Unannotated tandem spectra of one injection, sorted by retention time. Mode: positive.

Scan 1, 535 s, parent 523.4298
523.4311 | 100; 129.0553 | 3; 521.3738 | 2; 270.3168 | 1; 298.3395 | 1; 243.1072 | 1; 194.0889 | 1; 270.2987 | 1; 171.0619 | 1; 138.0236 | 1; 504.4065 | 1; 121.1087 | 1; 520.4020 | 1; 355.2828 | 1; 486.3658 | 1

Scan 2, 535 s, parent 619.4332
619.4329 | 100; 540.0046 | 35; 468.3538 | 21; 617.4712 | 17; 477.9939 | 15; 393.9746 | 10; 558.0039 | 9; 616.4634 | 9; 176.0832 | 8; 339.1850 | 6; 455.9837 | 6; 475.9877 | 6; 351.9636 | 6; 415.9728 | 5; 331.9359 | 5; 469.3605 | 5; 236.2388 | 4; 413.9631 | 4

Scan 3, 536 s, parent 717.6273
717.6266 | 100; 349.2852 | 8; 715.5803 | 3; 715.4794 | 2; 714.5972 | 2; 350.2829 | 2; 714.6327 | 2; 351.2588 | 1; 714.6823 | 1; 369.3527 | 1; 714.4940 | 1; 687.5984 | 1; 684.5905 | 1; 513.3720 | 1; 109.1057 | 1; 519.3888 | 1; 715.3414 | 1; 128.1484 | 1

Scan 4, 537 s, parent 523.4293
523.4302 | 100; 129.0530 | 7; 270.3250 | 3; 521.3837 | 3; 194.0985 | 2; 298.3512 | 2; 521.3474 | 2; 119.0577 | 1; 175.1103 | 1; 122.1101 | 1; 165.0909 | 1; 133.1030 | 1; 296.2030 | 1; 520.4362 | 1; 152.0755 | 1; 268.3044 | 1; 424.3535 | 1; 169.0632 | 1

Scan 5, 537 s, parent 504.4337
504.4338 | 100; 502.4070 | 26; 501.3958 | 15; 105.0736 | 13; 502.3594 | 10; 501.3501 | 7; 437.3275 | 6; 224.1402 | 6; 434.3714 | 5; 438.3424 | 4; 149.0565 | 3; 280.1611 | 3; 224.1664 | 3; 184.8936 | 3; 502.2857 | 3; 475.3831 | 3; 125.1382 | 3; 236.1606 | 3

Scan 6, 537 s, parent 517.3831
517.3853 | 100; 515.3954 | 33; 514.3922 | 13; 236.2413 | 9; 189.0573 | 7; 254.2554 | 7; 444.3714 | 7; 134.0873 | 7; 238.1754 | 7; 498.4453 | 6; 216.1348 | 6; 264.2769 | 6; 180.1788 | 6; 95.0644 | 5; 497.4629 | 5; 151.0389 | 5; 147.1211 | 5; 189.1447 | 5

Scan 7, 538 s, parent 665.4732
665.4731 | 100; 204.1072 | 7; 341.1659 | 7; 663.4655 | 7; 662.5151 | 3; 387.2076 | 3; 597.4450 | 3; 663.3830 | 2; 647.4570 | 2; 663.5838 | 2; 662.4379 | 2; 637.4516 | 2; 342.1785 | 2; 296.2004 | 1; 638.4898 | 1; 637.4950 | 1; 278.1833 | 1; 357.1575 | 1

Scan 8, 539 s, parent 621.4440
621.4429 | 100; 540.0074 | 66; 619.4328 | 49; 477.9861 | 26; 558.0153 | 22; 468.3527 | 20; 475.9949 | 19; 176.0819 | 17; 393.9687 | 16; 455.9835 | 13; 331.9544 | 12; 413.9801 | 10; 339.1866 | 10; 341.2061 | 10; 469.3560 | 10; 541.0175 | 9; 415.9643 | 8; 236.2384 | 8

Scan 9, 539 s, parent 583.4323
583.4298 | 100; 551.4016 | 50; 552.4058 | 20; 581.4165 | 13; 165.0940 | 12; 191.1431 | 10; 553.4169 | 7; 403.2760 | 7; 135.0836 | 6; 159.1140 | 6; 580.4269 | 5; 213.1299 | 5; 297.1747 | 5; 257.1880 | 5; 313.2135 | 5; 314.2096 | 4; 283.2048 | 4; 355.2236 | 4

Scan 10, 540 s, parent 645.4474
645.4461 | 100; 221.1142 | 13; 643.4581 | 11; 387.2112 | 4; 445.3282 | 3; 642.4524 | 3; 611.4395 | 2; 159.0782 | 2; 388.2093 | 1; 205.0876 | 1; 579.4436 | 1; 643.5841 | 1; 355.1825 | 1; 613.4842 | 1; 612.4476 | 1; 222.1156 | 1; 447.3035 | 1; 579.4120 | 1

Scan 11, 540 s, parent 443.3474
443.3474 | 100; 441.3374 | 8; 206.1564 | 6; 218.1190 | 5; 440.3425 | 5; 149.0046 | 4; 111.0486 | 4; 175.1082 | 4; 114.0544 | 4; 199.1478 | 4; 441.0641 | 4; 177.0922 | 3

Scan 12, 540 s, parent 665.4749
665.4741 | 100; 663.4716 | 21; 531.3331 | 15; 221.1151 | 12; 341.1678 | 12; 278.1846 | 11; 296.1969 | 9; 204.1180 | 9; 163.0049 | 8; 662.5398 | 7; 663.3973 | 6; 387.2148 | 6; 662.4628 | 6; 293.2167 | 5; 311.2978 | 5; 150.1019 | 5; 663.5904 | 4; 662.5978 | 4

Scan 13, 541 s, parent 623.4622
623.4628 | 100; 621.4492 | 50; 539.9985 | 33; 477.9922 | 17; 558.0204 | 11; 341.2062 | 11; 413.9771 | 10; 339.1894 | 9; 475.9938 | 9; 605.4536 | 9; 393.9659 | 8; 455.9921 | 8; 415.9798 | 7; 557.9845 | 7; 620.4368 | 7; 468.3602 | 7; 621.8671 | 6; 371.2009 | 6

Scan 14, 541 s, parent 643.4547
221.1154 | 100; 445.3250 | 49; 641.4570 | 43; 159.0797 | 37; 387.2114 | 34; 446.3279 | 18; 222.1194 | 15; 414.3109 | 13; 640.4822 | 13; 289.1408 | 11; 205.0856 | 11; 279.2326 | 10; 611.4413 | 10; 189.0913 | 10; 355.1855 | 8; 640.4297 | 7; 610.4379 | 7; 447.3365 | 7

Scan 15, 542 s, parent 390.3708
138.1293 | 100; 121.1044 | 36; 390.3730 | 31; 252.2709 | 30; 139.1352 | 7; 95.0913 | 5; 253.2668 | 4; 105.0734 | 4; 122.1119 | 4; 123.1118 | 2; 110.0999 | 2; 372.3651 | 2; 119.0869 | 2; 253.2366 | 2; 121.0703 | 1; 252.2065 | 1; 122.0897 | 1; 111.1218 | 1

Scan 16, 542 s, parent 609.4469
609.4478 | 100; 577.4179 | 47; 607.4620 | 20; 578.4368 | 14; 579.4283 | 12; 578.3647 | 4; 313.2092 | 4; 429.2919 | 4; 355.2089 | 4; 606.4310 | 4; 297.1811 | 4; 215.1051 | 4; 580.4498 | 3; 607.3784 | 3; 109.1043 | 3; 325.1972 | 3; 310.1835 | 3; 353.2053 | 2

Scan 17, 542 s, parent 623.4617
623.4615 | 100; 540.0038 | 66; 621.4442 | 60; 477.9849 | 23; 558.0172 | 17; 475.9899 | 15; 393.9745 | 14; 620.4369 | 12; 289.9435 | 11; 455.9865 | 10; 371.2230 | 10; 339.1913 | 9; 371.1807 | 9; 415.9692 | 9; 193.1218 | 9; 341.2074 | 8; 413.9818 | 8; 269.9391 | 8

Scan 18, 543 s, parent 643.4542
221.1159 | 100; 445.3258 | 42; 643.4613 | 39; 641.4659 | 31; 159.0793 | 20; 387.2110 | 20; 446.3291 | 14; 414.3102 | 14; 263.1226 | 11; 222.1206 | 11; 289.1399 | 10; 189.0901 | 8; 388.2090 | 7; 279.2275 | 7; 609.4360 | 6; 640.4631 | 6; 313.2077 | 6; 627.4218 | 5

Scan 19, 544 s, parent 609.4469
609.4506 | 100; 607.4715 | 34; 577.4339 | 29; 577.3848 | 15; 578.4084 | 15; 606.4536 | 12; 355.2201 | 12; 579.4299 | 10; 323.2054 | 8; 215.1087 | 8; 355.1909 | 8; 241.0589 | 8; 325.2078 | 7; 324.1982 | 6; 109.1039 | 6; 231.1372 | 6; 215.0741 | 5; 429.2926 | 5

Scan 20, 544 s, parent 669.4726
221.1151 | 100; 471.3412 | 45; 159.0772 | 31; 667.4745 | 31; 667.4373 | 27; 387.2121 | 25; 666.4791 | 21; 222.1184 | 18; 472.3422 | 13; 305.2483 | 11; 189.0892 | 9; 440.3298 | 8; 388.2251 | 7; 289.1382 | 7; 205.0839 | 6; 441.3318 | 6; 667.6710 | 6; 357.1979 | 6

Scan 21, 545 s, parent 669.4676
221.1136 | 100; 669.4689 | 59; 471.3433 | 58; 159.0797 | 40; 667.4760 | 32; 666.4758 | 28; 387.2184 | 27; 667.4287 | 25; 388.2100 | 14; 472.3380 | 12; 637.4261 | 12; 222.1214 | 10; 440.3215 | 10; 341.2043 | 9; 653.4490 | 8; 189.0887 | 7; 136.0517 | 7; 311.2962 | 7

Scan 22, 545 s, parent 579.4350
323.1938 | 100; 109.1045 | 39; 324.1988 | 30; 579.4365 | 20; 577.4216 | 17; 577.4732 | 16; 221.1527 | 9; 301.2125 | 7; 325.2047 | 6; 211.0547 | 6; 576.4783 | 6; 577.3334 | 5; 205.1221 | 4; 111.1096 | 4; 127.1118 | 4; 135.0779 | 4; 110.1050 | 4; 230.1274 | 3

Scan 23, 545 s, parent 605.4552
323.1980 | 100; 603.4894 | 52; 109.1046 | 47; 605.4555 | 41; 603.4046 | 25; 324.1992 | 23; 602.4519 | 21; 321.2351 | 17; 221.1461 | 10; 149.0875 | 10; 537.4295 | 9; 320.2138 | 9; 323.1388 | 8; 577.4180 | 8; 325.1960 | 7; 603.3492 | 7; 167.0962 | 6; 324.1597 | 6

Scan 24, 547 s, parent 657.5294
137.0474 | 100; 415.2698 | 32; 655.4810 | 19; 654.4611 | 6; 416.2731 | 6; 138.0497 | 6; 263.1219 | 4; 279.2327 | 3; 637.4478 | 3; 353.2585 | 3; 655.3848 | 2; 459.2997 | 2; 415.1665 | 2; 136.0622 | 2; 417.2928 | 2; 97.1021 | 2; 297.1810 | 2; 592.4662 | 2

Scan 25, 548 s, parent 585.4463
585.4491 | 100; 583.4572 | 13; 582.4307 | 4; 161.1416 | 3; 305.2077 | 3; 165.1353 | 3; 191.1304 | 3; 191.1486 | 2; 299.2049 | 2; 583.3284 | 2; 551.4212 | 2; 95.0879 | 2; 323.1981 | 2; 119.0890 | 2; 145.1039 | 2; 569.3965 | 2; 121.0745 | 2; 265.2481 | 2

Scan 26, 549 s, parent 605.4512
323.1976 | 100; 603.4896 | 93; 602.4664 | 31; 109.0998 | 19; 321.2398 | 16; 324.1992 | 15; 324.1838 | 14; 301.2074 | 12; 166.0876 | 10; 323.1360 | 9; 537.4349 | 9; 577.3696 | 9; 207.1247 | 9; 145.1047 | 9; 321.2032 | 8; 322.2397 | 8; 545.4084 | 8; 165.0958 | 7

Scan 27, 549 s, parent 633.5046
633.5002 | 100; 631.4857 | 28; 321.2361 | 7; 630.4526 | 6; 313.2725 | 4; 630.5100 | 3; 631.3490 | 3; 377.2590 | 2; 353.2069 | 2; 331.1818 | 2; 603.4187 | 2; 613.4677 | 2; 109.0692 | 2; 303.2233 | 2; 95.0889 | 2; 215.1452 | 2; 417.3368 | 2; 631.2941 | 2

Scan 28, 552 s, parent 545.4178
545.4198 | 100; 543.4359 | 70; 137.0602 | 4; 193.1227 | 3; 543.3181 | 3; 177.0108 | 2; 542.4206 | 2; 95.0905 | 2; 105.0721 | 2; 109.1012 | 1; 191.1437 | 1; 321.1614 | 1; 149.1355 | 1; 245.1963 | 1; 147.1210 | 1; 263.1953 | 1; 526.4265 | 1; 165.0832 | 1

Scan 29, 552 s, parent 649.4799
649.4794 | 100; 468.3570 | 31; 647.4655 | 22; 469.3580 | 8; 204.1115 | 7; 264.2661 | 6; 647.3939 | 4; 646.4639 | 4; 265.2767 | 4; 646.5091 | 3; 222.1250 | 2; 369.2101 | 2; 282.2806 | 2; 365.2073 | 2; 257.1169 | 2; 369.1803 | 2; 341.2065 | 2; 187.0452 | 1

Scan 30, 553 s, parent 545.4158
545.4147 | 100; 543.4355 | 25; 321.1646 | 1; 193.1161 | 1

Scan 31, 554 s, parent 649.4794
649.4781 | 100; 468.3541 | 22; 647.4669 | 11; 204.1124 | 8; 469.3525 | 7; 264.2668 | 4; 222.1257 | 3; 646.4897 | 2; 470.3650 | 2; 243.1012 | 2; 200.0773 | 2; 257.1210 | 2; 634.4893 | 2; 271.1371 | 1; 369.2277 | 1; 631.4840 | 1; 646.5550 | 1; 285.1451 | 1

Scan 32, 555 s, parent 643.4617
641.4850 | 100; 640.4880 | 45; 640.4355 | 35; 387.2186 | 35; 611.4581 | 35; 612.4649 | 27; 279.2288 | 27; 613.4708 | 25; 625.4348 | 19; 191.1458 | 18; 609.4082 | 18; 109.1052 | 18; 165.0946 | 17; 263.1238 | 17; 221.1124 | 16; 610.4244 | 16; 189.0864 | 14; 207.1392 | 14

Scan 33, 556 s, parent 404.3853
138.1301 | 100; 404.3851 | 37; 121.1042 | 34; 266.2823 | 34; 139.1338 | 11; 267.2889 | 7; 111.1203 | 6; 178.1237 | 6; 95.0879 | 4; 110.0989 | 4; 121.0806 | 3; 97.1053 | 3; 105.0729 | 3; 386.3722 | 3; 112.1231 | 2; 123.1192 | 2; 122.1043 | 2; 119.0903 | 2

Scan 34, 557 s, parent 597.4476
597.4488 | 100; 595.4265 | 31; 577.4219 | 4; 205.1557 | 4; 233.1482 | 3; 341.2062 | 3; 339.1791 | 3; 165.1263 | 3; 594.4460 | 3; 313.1846 | 3; 594.3959 | 3; 595.3350 | 3; 217.1591 | 2; 317.2084 | 2; 179.1452 | 2; 299.1898 | 2; 257.1300 | 2; 595.2908 | 2

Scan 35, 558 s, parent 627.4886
625.4761 | 100; 247.1319 | 51; 371.2141 | 49; 347.1976 | 32; 624.4736 | 27; 431.3109 | 26; 327.2264 | 25; 561.4851 | 25; 345.1693 | 23; 595.4318 | 18; 163.0714 | 17; 346.1913 | 13; 347.1529 | 13; 445.3454 | 11; 319.2233 | 11; 597.4617 | 11; 165.1239 | 11; 348.1921 | 10

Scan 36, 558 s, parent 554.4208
165.0931 | 100; 128.0722 | 80; 551.6254 | 43; 114.0600 | 16; 166.0989 | 11; 427.3532 | 10; 205.1219 | 9; 552.6298 | 9; 554.4221 | 8; 177.0875 | 8; 129.0772 | 7; 551.5118 | 6; 550.6332 | 5; 458.3646 | 5; 151.0788 | 5; 552.4573 | 5; 179.1121 | 5; 552.4061 | 5

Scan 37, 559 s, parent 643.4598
387.2136 | 100; 641.4793 | 92; 611.4542 | 56; 640.4859 | 56; 445.3207 | 46; 612.4619 | 46; 311.1946 | 38; 321.2430 | 30; 191.1421 | 28; 263.1260 | 28; 159.0784 | 28; 189.0893 | 28; 221.1138 | 28; 610.4279 | 27; 609.4315 | 25; 257.1876 | 25; 299.1949 | 24; 279.2285 | 21

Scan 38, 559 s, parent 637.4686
355.2247 | 100; 165.1279 | 78; 457.3243 | 66; 635.4556 | 59; 635.5156 | 50; 634.4871 | 29; 458.3249 | 21; 325.2077 | 21; 607.4729 | 18; 608.4577 | 17; 269.0964 | 16; 607.4405 | 15; 634.5515 | 13; 356.2310 | 13; 175.0794 | 12; 166.1366 | 12; 197.1231 | 10; 609.4238 | 10

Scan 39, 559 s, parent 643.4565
387.2100 | 100; 641.4768 | 86; 611.4554 | 47; 263.1248 | 42; 640.4946 | 39; 221.1127 | 38; 189.0902 | 31; 311.1996 | 31; 609.4423 | 25; 612.4670 | 23; 165.0912 | 22; 388.1986 | 20; 165.1303 | 19; 207.1381 | 17; 312.2008 | 16; 610.4437 | 16; 109.1036 | 15; 109.0691 | 15

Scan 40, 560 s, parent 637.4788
637.4732 | 100; 457.3235 | 37; 635.5099 | 36; 635.4830 | 32; 355.2229 | 19; 325.2120 | 18; 165.1308 | 17; 634.5010 | 15; 311.1929 | 12; 458.3316 | 10; 473.3305 | 9; 607.4326 | 9; 605.4410 | 7; 635.4025 | 7; 607.3887 | 6; 609.4473 | 5; 269.1004 | 5; 353.2029 | 5

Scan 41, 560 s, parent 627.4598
625.4795 | 100; 371.2180 | 44; 391.2762 | 41; 624.4651 | 39; 247.1245 | 39; 559.4748 | 32; 560.5032 | 25; 431.3110 | 19; 542.4251 | 18; 446.3364 | 17; 165.1283 | 17; 561.4956 | 16; 342.2060 | 14; 349.2019 | 14; 445.3185 | 14; 347.1958 | 14; 595.4267 | 14; 274.1835 | 13

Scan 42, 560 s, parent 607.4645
579.4299 | 100; 607.4685 | 83; 431.3106 | 54; 605.4935 | 36; 605.4623 | 29; 323.1876 | 20; 604.4991 | 15; 165.0963 | 15; 605.3978 | 15; 325.2121 | 15; 604.4623 | 14; 355.2302 | 14; 565.4216 | 11; 313.2113 | 11; 581.4374 | 11; 579.3016 | 10; 604.4167 | 9; 326.2224 | 9

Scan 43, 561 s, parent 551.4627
551.4626 | 100; 129.0560 | 3; 165.0926 | 3; 128.0746 | 1; 549.4334 | 1; 298.3460 | 1; 193.0129 | 1; 191.1083 | 1

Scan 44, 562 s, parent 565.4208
565.4208 | 100; 563.4681 | 3; 197.1350 | 1; 299.1258 | 1; 137.0620 | 1; 562.5005 | 1; 267.2092 | 1; 185.1367 | 1; 562.4457 | 1; 323.1733 | 1; 145.1040 | 1

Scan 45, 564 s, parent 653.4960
651.4810 | 100; 653.4981 | 72; 619.4293 | 31; 621.4507 | 14; 650.4842 | 13; 371.1951 | 13; 587.4499 | 13; 620.4205 | 13; 620.4470 | 12; 417.2964 | 11; 176.0829 | 10; 327.2135 | 9; 385.1660 | 8; 311.1265 | 8; 651.3300 | 7; 177.0817 | 5; 455.3366 | 5; 585.4820 | 5

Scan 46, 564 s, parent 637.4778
637.4781 | 100; 605.4526 | 45; 606.4565 | 19; 635.5140 | 10; 457.3236 | 9; 635.4839 | 9; 607.4576 | 8; 635.4342 | 8; 634.4896 | 6; 355.2125 | 6; 313.2105 | 5; 165.1279 | 4; 608.4724 | 4; 311.1979 | 3; 325.2117 | 3; 297.1781 | 3; 634.4229 | 2; 257.1959 | 2

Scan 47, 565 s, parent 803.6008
803.5970 | 100; 655.5219 | 2; 800.5772 | 2; 801.6643 | 2; 801.5970 | 2; 237.1004 | 1; 800.6938 | 1; 799.6122 | 1; 656.4924 | 1; 158.9577 | 1; 475.2816 | 1; 799.5714 | 1; 664.5104 | 1; 801.7559 | 1; 226.9585 | 1; 193.1192 | 1; 214.1086 | 1; 264.2491 | 1

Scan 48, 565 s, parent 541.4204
541.4200 | 100; 539.4051 | 8; 105.0751 | 7; 264.2623 | 4; 538.5810 | 2; 121.1038 | 2; 538.4201 | 2; 187.1182 | 2; 316.1877 | 1; 143.0905 | 1; 208.1973 | 1; 174.1230 | 1; 109.0940 | 1; 538.4736 | 1; 282.2852 | 1; 133.1053 | 1; 261.2347 | 1; 142.0675 | 1

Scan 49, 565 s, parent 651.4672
651.4636 | 100; 619.4316 | 66; 649.4716 | 36; 264.2673 | 28; 620.4305 | 27; 621.4424 | 18; 176.0820 | 17; 617.4705 | 16; 247.1308 | 14; 385.1658 | 14; 648.5119 | 12; 371.2025 | 12; 587.4738 | 11; 327.2185 | 11; 455.3523 | 10; 529.4111 | 8; 619.3466 | 8; 327.1461 | 8

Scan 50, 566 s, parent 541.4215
541.4192 | 100; 539.4262 | 6; 105.0734 | 5; 264.2706 | 4; 220.1725 | 3; 265.2741 | 3; 145.1089 | 2; 211.1499 | 2; 159.1141 | 2; 283.2356 | 2; 538.4613 | 1; 241.1772 | 1; 283.1865 | 1; 161.0954 | 1; 285.2228 | 1; 107.0847 | 1; 173.0894 | 1; 236.2428 | 1

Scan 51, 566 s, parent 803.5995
803.5984 | 100; 801.5829 | 5; 800.6710 | 4; 369.3317 | 3; 800.5934 | 3; 801.4839 | 3; 799.6616 | 3; 226.9590 | 2; 193.1223 | 2; 801.7234 | 2; 801.6372 | 2; 301.1967 | 2; 231.1840 | 2; 637.4604 | 2; 151.1535 | 2; 683.5345 | 2; 655.5558 | 2; 435.3864 | 2

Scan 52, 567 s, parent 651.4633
651.4545 | 100; 619.4371 | 43; 649.4793 | 36; 620.4354 | 24; 648.5013 | 18; 385.1634 | 15; 176.0859 | 14; 621.4304 | 14; 264.2682 | 14; 455.3513 | 12; 282.2757 | 11; 371.2045 | 9; 247.1238 | 8; 648.4475 | 7; 456.3381 | 7; 587.4763 | 7; 276.1993 | 7; 425.3216 | 6

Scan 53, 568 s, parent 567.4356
565.4226 | 100; 567.4349 | 64; 535.4024 | 47; 208.2084 | 26; 564.6047 | 16; 536.4078 | 15; 207.1746 | 12; 312.3184 | 10; 299.1460 | 9; 339.2282 | 9; 564.4748 | 9; 175.1490 | 9; 173.1306 | 8; 267.2023 | 8; 313.1751 | 8; 325.1854 | 7; 535.3358 | 7; 537.4049 | 7

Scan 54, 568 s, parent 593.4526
561.4293 | 100; 591.4951 | 77; 593.4483 | 70; 562.4256 | 36; 591.4518 | 35; 563.4393 | 16; 590.4550 | 10; 161.1364 | 8; 208.1976 | 7; 561.3205 | 7; 185.0765 | 7; 339.2320 | 7; 563.3811 | 7; 574.4635 | 7; 340.1940 | 6; 339.1732 | 6; 145.1044 | 6; 564.3922 | 6

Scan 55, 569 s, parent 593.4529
561.4213 | 100; 591.4863 | 82; 593.4479 | 63; 562.4243 | 50; 563.4313 | 19; 207.1727 | 14; 339.2200 | 12; 590.4919 | 9; 175.1485 | 8; 225.0847 | 8; 215.1744 | 8; 311.2133 | 8; 208.2079 | 8; 308.2408 | 7; 269.1899 | 7; 208.1725 | 7; 307.2061 | 6; 564.4551 | 6

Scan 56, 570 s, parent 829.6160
829.6174 | 100; 827.6931 | 3; 663.4966 | 3; 826.7743 | 3; 827.6423 | 3; 827.5477 | 3; 246.1618 | 3; 388.2630 | 3; 757.6003 | 2; 193.1133 | 2; 756.5439 | 2; 237.1122 | 2; 175.1417 | 2; 826.6104 | 2; 826.5662 | 2; 259.0878 | 2; 226.9465 | 2; 370.3444 | 2

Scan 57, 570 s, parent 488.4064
222.1477 | 100; 223.1526 | 27; 194.1523 | 24; 121.1052 | 21; 123.1199 | 16; 192.1377 | 16; 138.0586 | 15; 124.0686 | 14; 176.1459 | 13; 126.0612 | 12; 152.0713 | 10; 138.1015 | 9; 151.0712 | 9; 136.1115 | 9; 100.0419 | 9; 187.1173 | 8; 485.4032 | 8; 204.1392 | 8

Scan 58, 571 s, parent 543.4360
543.4355 | 100; 541.4150 | 11; 197.1212 | 3; 319.1848 | 3; 540.4251 | 2; 256.2640 | 2; 284.2916 | 2; 283.2690 | 2; 267.2140 | 2; 303.1385 | 2; 301.2162 | 1; 302.1816 | 1; 268.1875 | 1; 260.2049 | 1; 514.4623 | 1; 220.1620 | 1; 233.1468 | 1; 540.3636 | 1

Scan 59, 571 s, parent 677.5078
677.5085 | 100; 675.5009 | 29; 674.5278 | 10; 613.4843 | 6; 612.4586 | 5; 611.5063 | 4; 647.4641 | 4; 206.1574 | 4; 674.4325 | 3; 545.4412 | 3; 609.4729 | 3; 644.5178 | 3; 307.2398 | 3; 611.4443 | 3; 609.4376 | 3; 674.3865 | 3; 675.3676 | 3; 210.1504 | 3

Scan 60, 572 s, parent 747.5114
327.2239 | 100; 419.2494 | 70; 701.5058 | 33; 328.2283 | 21; 420.2562 | 18; 702.5114 | 18; 437.2663 | 17; 745.6532 | 13; 381.3100 | 11; 745.5491 | 5; 701.4073 | 5; 744.5793 | 5; 369.3499 | 5; 438.2485 | 5; 744.6488 | 5; 745.4994 | 4; 703.5087 | 4; 679.5225 | 4

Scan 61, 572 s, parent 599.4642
599.4609 | 100; 596.4341 | 1; 597.4928 | 1

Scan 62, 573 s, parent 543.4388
543.4373 | 100; 541.4318 | 30; 137.0623 | 23; 263.2034 | 9; 179.1134 | 8; 303.1470 | 7; 175.1540 | 7; 121.0998 | 6; 256.2641 | 6; 281.2076 | 6; 245.1715 | 6; 151.1119 | 6; 111.0449 | 6; 187.1517 | 5; 183.1065 | 5; 541.3359 | 5; 195.1425 | 5; 191.1460 | 5

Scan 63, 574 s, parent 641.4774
641.4740 | 100; 639.5084 | 56; 573.4424 | 51; 609.4442 | 29; 574.4367 | 20; 489.3768 | 20; 567.4417 | 19; 610.4449 | 18; 638.4753 | 18; 573.3455 | 13; 191.1451 | 12; 233.1150 | 12; 612.4512 | 11; 611.4295 | 10; 569.4508 | 10; 153.0843 | 10; 360.2210 | 9; 489.3281 | 9

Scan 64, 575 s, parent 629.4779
627.4830 | 100; 626.4693 | 40; 597.4614 | 37; 595.4341 | 33; 565.4603 | 32; 626.5149 | 27; 596.4610 | 23; 371.2212 | 18; 560.4651 | 16; 609.4818 | 15; 561.4756 | 13; 627.3639 | 13; 350.2921 | 12; 597.4206 | 12; 573.4609 | 11; 599.4487 | 11; 598.4822 | 11; 626.5685 | 11

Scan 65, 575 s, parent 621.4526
621.4526 | 100; 540.0085 | 90; 619.4773 | 56; 477.9903 | 54; 619.5258 | 42; 557.9881 | 35; 455.9854 | 35; 331.9506 | 34; 475.9941 | 30; 393.9747 | 25; 618.5093 | 25; 415.9688 | 20; 253.1012 | 18; 413.9662 | 18; 587.4525 | 17; 289.9390 | 16; 541.0189 | 16; 618.4678 | 16

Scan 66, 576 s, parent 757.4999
689.5096 | 100; 690.5163 | 51; 691.5082 | 14; 689.3735 | 9; 755.5690 | 7; 754.5402 | 5; 373.2122 | 4; 692.5220 | 4; 621.4781 | 4; 755.6335 | 3; 753.5668 | 3; 754.4965 | 3; 391.1930 | 2; 652.5089 | 2; 754.6744 | 2; 653.4188 | 2; 327.2249 | 2; 390.2628 | 2

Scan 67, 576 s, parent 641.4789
641.4741 | 100; 639.4943 | 32; 609.4429 | 32; 573.4532 | 29; 489.3885 | 15; 638.4506 | 14; 610.4612 | 13; 611.4514 | 11; 233.1104 | 10; 205.1622 | 8; 567.4296 | 8; 165.1341 | 8; 568.4563 | 7; 575.4610 | 7; 161.0600 | 7; 419.3083 | 6; 638.3812 | 6; 191.1446 | 6

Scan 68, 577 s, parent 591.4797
591.4774 | 100; 589.4811 | 45; 225.0708 | 24; 561.4127 | 21; 557.4477 | 21; 137.0614 | 19; 588.4739 | 15; 223.0891 | 13; 588.4348 | 13; 339.1712 | 9; 589.3030 | 9; 588.3703 | 9; 589.3720 | 9; 147.1177 | 8; 240.1489 | 8; 203.1149 | 8; 333.2222 | 7; 339.1958 | 7

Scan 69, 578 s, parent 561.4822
561.4774 | 100; 165.0930 | 60; 559.4594 | 46; 128.0728 | 36; 305.1848 | 29; 129.0774 | 27; 166.0933 | 26; 167.0981 | 15; 285.2232 | 11; 115.0649 | 10; 285.2059 | 9; 130.0800 | 9; 177.0854 | 8; 500.4041 | 8; 543.4994 | 7; 210.1271 | 7; 293.2307 | 7; 195.1267 | 7

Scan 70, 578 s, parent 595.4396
593.4523 | 100; 561.4207 | 6; 592.4995 | 6; 593.2676 | 4; 593.3101 | 3; 339.1888 | 3; 161.0948 | 3; 205.1679 | 3; 137.0615 | 3; 191.1422 | 3; 201.0892 | 2; 299.1963 | 2; 339.2219 | 2; 564.4261 | 2; 161.1354 | 2; 179.1037 | 2; 225.0788 | 2; 249.1523 | 2

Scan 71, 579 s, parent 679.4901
677.5095 | 100; 204.1094 | 51; 647.4602 | 44; 413.1939 | 43; 613.4909 | 37; 677.4165 | 31; 676.4989 | 25; 175.1488 | 23; 339.1561 | 23; 648.4600 | 21; 273.1021 | 19; 455.3472 | 17; 95.0859 | 16; 649.4727 | 15; 612.5345 | 14; 353.2280 | 14; 541.4478 | 13; 309.1370 | 12

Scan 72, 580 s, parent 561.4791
561.4852 | 100; 165.0925 | 62; 559.4698 | 46; 559.4154 | 28; 166.0927 | 26; 128.0737 | 24; 167.0961 | 13; 542.3953 | 12; 121.1025 | 11; 543.4821 | 10; 129.0648 | 8; 129.0779 | 8; 558.4534 | 8; 97.1038 | 8; 285.2275 | 8; 224.1024 | 7; 208.2020 | 7; 319.2226 | 6

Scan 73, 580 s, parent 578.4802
578.4799 | 100; 575.4692 | 20; 210.1056 | 20; 208.2063 | 13; 297.1833 | 10; 576.4652 | 10; 576.5201 | 7; 327.2118 | 7; 211.0517 | 6; 137.0619 | 6; 549.4263 | 6; 151.0320 | 6; 575.5339 | 6; 299.1957 | 5; 185.1314 | 5; 323.1850 | 5; 222.1480 | 5; 574.4525 | 5

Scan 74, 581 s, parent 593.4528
593.4511 | 100; 591.4737 | 34; 177.1293 | 1; 327.1524 | 1; 591.3139 | 1; 590.5046 | 1; 339.2010 | 1; 137.0637 | 1; 561.4327 | 1; 590.4516 | 1; 311.1996 | 1; 145.1001 | 1; 201.1668 | 1; 281.2033 | 1; 174.1301 | 1; 335.2522 | 1; 562.4557 | 1; 111.1135 | 1

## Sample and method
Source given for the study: animalia
Acquired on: maXis
Preparation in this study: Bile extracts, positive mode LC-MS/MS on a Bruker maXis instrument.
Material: bile
Method: positive mode LC-MS/MS, maXis
Study: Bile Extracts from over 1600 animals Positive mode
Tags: Bile Acids, Animals, Bile Salts
